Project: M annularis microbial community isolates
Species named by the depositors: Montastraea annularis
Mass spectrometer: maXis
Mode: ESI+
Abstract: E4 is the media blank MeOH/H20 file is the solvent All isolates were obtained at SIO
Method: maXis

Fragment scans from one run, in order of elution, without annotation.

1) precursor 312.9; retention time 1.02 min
187.9[11]
216.9[13]
227.6[14]
242.9[13]
254.4[13]
259.9[18]
261.0[13]
261.3[13]
261.9[20]
262.4[12]
264.1[15]
266.9[18]
274.4[12]
276.9[81]
277.4[12]
277.9[16]
282.9[13]
289.9[14]
290.9[19]
291.4[17]
294.9[100]
295.9[30]
296.9[17]
297.9[15]
300.4[12]
300.9[16]
312.9[13]
312.9[53]

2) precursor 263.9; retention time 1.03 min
102.5[51]
143.6[63]
166.1[45]
175.6[46]
176.9[57]
183.0[50]
184.9[48]
192.0[54]
199.0[47]
215.1[47]
216.9[50]
218.6[46]
220.9[62]
224.9[46]
226.9[65]
228.9[46]
232.9[58]
234.9[53]
236.9[58]
237.9[56]
238.9[59]
239.9[100]
243.9[70]
245.0[45]
247.5[51]
249.4[53]
249.9[52]
263.9[73]

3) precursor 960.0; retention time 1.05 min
429.1[21]
430.6[3]
692.3[33]
812.1[28]
834.6[30]
848.3[31]
860.7[37]
864.7[23]
888.6[24]
904.6[17]
908.6[21]
928.9[11]
956.4[15]
960.0[100]
960.0[48]
960.1[22]

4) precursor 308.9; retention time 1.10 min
100.0[38]
147.9[50]
186.4[40]
212.6[41]
212.9[41]
213.9[52]
214.7[50]
220.6[40]
236.9[39]
249.9[54]
250.9[44]
256.9[48]
260.9[100]
265.4[40]
265.9[44]
270.9[50]
272.4[62]
274.9[46]
285.4[49]
286.9[56]
287.9[47]
291.4[41]
297.1[59]
299.9[40]
300.2[46]
300.4[47]
300.7[39]
309.1[42]

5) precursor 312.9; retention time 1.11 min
154.6[15]
212.9[16]
215.9[19]
216.9[15]
233.9[18]
247.0[16]
251.6[16]
251.9[17]
254.0[15]
258.9[27]
259.4[16]
270.4[15]
270.9[28]
272.9[17]
276.4[15]
276.9[56]
277.9[24]
279.9[16]
282.4[16]
285.6[16]
288.9[16]
294.7[16]
294.9[100]
296.9[16]
297.9[16]
301.4[16]
309.9[16]
312.9[73]

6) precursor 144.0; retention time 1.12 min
98.0[52]
99.0[37]
100.1[44]
105.0[44]
107.0[42]
107.5[60]
108.3[36]
116.0[100]
118.5[50]
120.0[26]
120.7[19]
134.0[96]
134.3[53]
135.0[25]
136.5[30]
139.0[43]
141.9[27]
144.0[32]
144.1[49]

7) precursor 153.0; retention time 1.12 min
108.1[43]
110.0[29]
116.9[29]
127.0[20]
128.8[14]
130.0[27]
134.9[100]
135.2[7]
135.3[8]
138.0[47]
150.7[27]
152.9[62]

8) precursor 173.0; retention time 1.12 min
107.0[36]
111.5[33]
116.5[35]
116.9[79]
121.0[55]
125.0[56]
130.0[51]
132.0[32]
134.0[100]
134.9[94]
135.0[47]
135.1[42]
136.0[35]
136.9[32]
139.0[94]
143.0[41]
145.0[37]
146.0[45]
146.9[36]
152.9[37]
153.0[32]
155.0[35]
157.0[72]
158.0[37]
158.0[42]
164.0[33]
173.0[41]
173.1[36]

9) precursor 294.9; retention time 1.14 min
114.0[64]
115.5[52]
117.0[63]
121.1[49]
151.1[52]
162.9[58]
166.1[56]
170.0[53]
214.9[100]
216.0[48]
217.0[59]
219.9[52]
225.9[52]
227.4[58]
228.9[48]
232.9[51]
239.9[49]
242.7[69]
243.9[55]
257.2[74]
261.9[51]
262.4[71]
268.4[56]
268.9[52]
273.6[59]
289.4[58]
290.1[60]
295.2[58]

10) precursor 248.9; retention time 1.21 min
141.1[53]
146.0[52]
151.1[48]
152.3[52]
158.9[59]
164.0[49]
174.0[51]
180.9[47]
184.9[58]
185.9[66]
191.9[100]
193.9[65]
194.9[47]
200.9[53]
206.0[51]
207.1[53]
208.9[62]
210.4[58]
221.9[60]
226.9[53]
228.4[48]
229.6[59]
230.8[53]
232.9[60]
233.4[47]
235.0[52]
240.9[51]
248.9[48]

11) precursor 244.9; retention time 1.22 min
116.9[41]
156.0[41]
162.1[41]
168.9[39]
171.0[37]
171.1[41]
173.4[43]
177.4[51]
178.9[38]
185.9[39]
191.9[43]
194.9[39]
200.6[39]
208.9[44]
209.7[44]
213.9[48]
217.5[43]
219.9[40]
220.0[39]
229.0[42]
230.9[100]
231.2[41]
231.4[48]
239.9[52]
240.4[84]
240.9[41]
241.9[41]
243.2[46]

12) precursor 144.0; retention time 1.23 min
98.0[30]
98.6[21]
100.1[37]
104.0[33]
104.6[27]
107.0[29]
109.5[38]
116.0[72]
116.5[42]
116.9[23]
117.5[58]
118.5[63]
120.0[38]
121.5[49]
122.0[33]
125.0[91]
127.0[41]
128.1[36]
132.0[48]
134.0[100]
134.0[16]
134.5[43]
134.9[30]
142.0[41]
144.1[22]

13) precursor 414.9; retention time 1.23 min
132.1[100]
145.0[56]
199.1[49]
219.1[49]
288.4[54]
293.9[54]
302.9[50]
307.2[63]
310.9[45]
324.8[49]
330.1[57]
330.9[74]
335.4[52]
335.8[52]
337.4[48]
345.5[56]
358.8[48]
361.9[47]
368.9[48]
369.8[57]
374.5[57]
384.3[51]
388.8[52]
389.9[59]
392.9[55]
396.9[84]
410.9[51]
414.9[61]

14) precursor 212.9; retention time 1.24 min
98.0[42]
99.1[47]
107.0[46]
121.0[45]
125.0[45]
128.4[42]
134.0[51]
134.5[46]
135.0[46]
143.0[46]
144.0[53]
145.5[44]
146.0[45]
154.0[42]
164.0[46]
175.0[42]
177.9[50]
178.0[42]
180.1[50]
190.0[50]
193.9[46]
200.9[47]
201.0[86]
203.5[51]
208.1[44]
210.0[82]
212.9[96]
213.0[100]

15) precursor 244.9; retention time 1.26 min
130.1[30]
139.0[35]
160.9[28]
166.9[36]
171.1[33]
176.9[67]
182.8[25]
187.2[28]
194.9[39]
195.9[25]
198.1[33]
198.9[35]
203.9[55]
205.0[27]
208.9[35]
209.9[35]
212.9[27]
214.4[28]
220.4[27]
221.9[54]
226.1[27]
230.9[100]
231.4[35]
232.0[26]
232.4[37]
239.9[59]
240.9[30]
244.9[48]

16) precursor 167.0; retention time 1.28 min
98.0[23]
113.6[46]
116.9[51]
120.1[31]
120.1[44]
126.0[50]
126.0[30]
129.0[52]
134.0[66]
135.0[51]
139.0[31]
143.6[50]
144.0[100]
145.0[54]
145.0[31]
145.0[32]
146.1[35]
147.0[48]
148.0[34]
148.8[30]
153.0[77]
161.6[53]
165.1[37]

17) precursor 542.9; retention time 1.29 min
285.9[28]
323.9[26]
339.4[31]
350.9[43]
360.9[29]
368.9[34]
369.9[32]
374.8[49]
393.8[32]
395.4[29]
428.9[100]
430.9[26]
432.8[31]
446.9[34]
449.8[29]
451.4[28]
464.9[39]
465.0[32]
465.9[34]
466.9[35]
480.5[28]
482.9[29]
493.3[27]
498.5[94]
501.9[35]
504.1[33]
507.5[57]
510.0[37]

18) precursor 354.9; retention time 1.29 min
171.1[38]
194.9[100]
212.9[53]
231.1[46]
233.6[38]
237.9[36]
253.4[45]
258.9[35]
260.9[37]
264.9[37]
273.9[50]
275.4[35]
282.1[41]
283.9[36]
290.9[36]
294.1[35]
294.9[53]
298.4[38]
299.9[37]
299.9[36]
308.9[39]
313.1[35]
313.8[50]
315.6[45]
316.5[35]
328.1[41]
332.4[38]
342.9[39]

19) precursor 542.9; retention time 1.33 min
102.2[37]
212.1[36]
303.6[36]
329.9[37]
356.8[37]
389.9[47]
390.8[38]
391.8[39]
395.8[45]
399.4[52]
416.2[46]
428.9[100]
446.9[40]
449.3[37]
450.8[38]
464.9[76]
472.7[47]
473.0[36]
481.0[46]
482.9[64]
483.8[52]
489.5[54]
497.8[59]
498.5[51]
498.6[38]
502.5[43]
507.5[81]
524.9[37]

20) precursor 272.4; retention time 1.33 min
175.0[43]
182.9[40]
184.0[87]
213.0[40]
213.4[40]
213.9[37]
214.9[100]
214.9[42]
216.9[47]
232.4[38]
232.9[92]
235.0[43]
235.9[36]
241.4[44]
243.9[39]
247.5[42]
249.0[44]
251.7[37]
251.9[41]
252.4[47]
252.9[42]
258.0[55]
258.9[46]
261.4[35]
261.9[43]
263.4[37]
267.9[42]
270.6[35]

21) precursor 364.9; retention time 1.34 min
120.1[57]
171.0[55]
174.1[69]
203.9[59]
214.4[55]
221.9[66]
232.4[56]
241.0[58]
256.9[75]
257.8[57]
259.9[65]
274.1[62]
274.4[52]
277.1[64]
294.7[66]
296.9[67]
305.9[59]
307.9[56]
307.9[74]
311.9[64]
323.6[57]
323.9[60]
328.9[100]
329.4[53]
336.4[58]
337.4[60]
345.2[64]
363.3[79]

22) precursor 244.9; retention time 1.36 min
120.1[37]
121.0[36]
144.1[48]
144.1[40]
178.9[38]
179.9[37]
181.6[52]
189.9[36]
190.5[57]
191.6[39]
191.9[41]
198.1[46]
200.9[38]
204.9[36]
210.9[37]
211.0[37]
213.4[39]
213.9[46]
216.9[44]
219.4[50]
221.9[44]
227.1[45]
230.9[40]
231.6[50]
231.9[40]
235.1[40]
239.9[100]
244.9[46]

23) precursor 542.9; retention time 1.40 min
340.9[50]
350.9[48]
368.9[100]
374.8[92]
376.8[50]
399.1[49]
406.6[50]
428.9[79]
429.6[47]
444.7[62]
446.9[91]
448.9[47]
459.8[64]
464.9[61]
465.9[69]
467.9[48]
476.8[47]
481.0[49]
485.1[59]
495.1[58]
498.3[62]
498.5[50]
499.0[54]
499.4[48]
499.5[51]
503.5[48]
507.5[100]
517.0[56]

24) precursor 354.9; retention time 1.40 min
135.1[29]
174.9[30]
212.9[100]
223.1[34]
230.9[47]
240.5[29]
248.9[39]
262.5[40]
267.9[31]
271.9[32]
274.9[33]
279.9[36]
280.9[30]
290.9[32]
292.4[29]
294.9[38]
297.9[33]
308.9[30]
317.9[30]
320.5[32]
329.9[34]
331.2[46]
336.9[38]
345.3[30]
346.5[34]
347.0[32]
352.2[37]
355.1[35]

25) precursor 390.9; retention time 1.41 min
212.9[42]
222.9[41]
228.0[44]
250.9[42]
262.9[51]
274.9[50]
276.5[43]
286.8[41]
299.6[49]
308.9[44]
314.8[61]
318.9[41]
319.9[41]
320.5[53]
320.8[41]
321.4[46]
325.9[46]
330.8[42]
334.9[45]
335.4[57]
337.9[43]
339.1[57]
344.4[46]
348.9[42]
354.9[100]
359.4[42]
365.9[42]
368.9[44]

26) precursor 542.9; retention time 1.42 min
293.9[42]
329.9[37]
350.9[37]
374.8[42]
382.9[33]
392.8[32]
394.3[46]
398.8[36]
410.8[35]
412.9[34]
420.8[50]
428.9[87]
430.9[35]
438.6[33]
449.8[40]
461.8[39]
464.8[33]
464.9[56]
466.9[37]
468.1[32]
482.9[40]
494.0[37]
498.5[100]
507.4[52]
507.5[71]
512.8[48]
513.3[37]
524.4[37]

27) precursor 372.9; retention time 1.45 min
171.1[22]
214.9[18]
230.9[17]
237.0[17]
257.9[18]
261.0[21]
270.2[18]
294.1[18]
298.8[17]
307.9[19]
317.9[19]
318.9[32]
327.9[17]
330.9[19]
331.2[17]
332.9[20]
336.9[28]
343.1[23]
343.4[18]
351.4[18]
354.9[100]
357.8[18]
359.4[21]
359.9[25]
369.3[23]
369.9[19]
371.1[17]
372.9[64]

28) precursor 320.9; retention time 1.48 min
212.9[55]
254.9[58]
255.9[56]
258.4[62]
260.9[65]
263.9[54]
267.1[67]
268.9[68]
271.9[56]
279.9[66]
282.4[69]
282.9[59]
289.9[60]
290.9[59]
290.9[71]
293.1[59]
294.0[60]
294.9[58]
298.9[67]
298.9[62]
299.9[93]
300.0[66]
301.1[57]
301.6[66]
308.9[100]
309.9[62]
315.9[57]
317.4[57]

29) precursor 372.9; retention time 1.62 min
181.9[14]
201.1[13]
210.1[14]
244.6[18]
245.1[14]
254.9[15]
261.1[18]
293.9[14]
299.2[18]
309.9[13]
311.4[13]
313.1[13]
318.9[13]
320.4[14]
330.2[15]
332.9[14]
333.1[15]
335.9[14]
336.9[15]
341.9[15]
349.9[13]
354.9[100]
355.9[26]
356.9[15]
358.9[16]
359.9[14]
372.9[21]
373.2[14]

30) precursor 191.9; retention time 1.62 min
105.9[29]
116.9[18]
132.9[19]
134.9[23]
134.9[100]
136.1[21]
139.0[27]
147.0[17]
147.1[13]
150.5[26]
155.0[27]
159.9[38]
162.9[31]
168.9[21]
169.0[19]
169.9[24]
171.0[15]
173.9[31]
175.0[27]
176.0[33]
176.0[23]
183.0[29]
186.9[29]
187.0[30]
187.0[37]
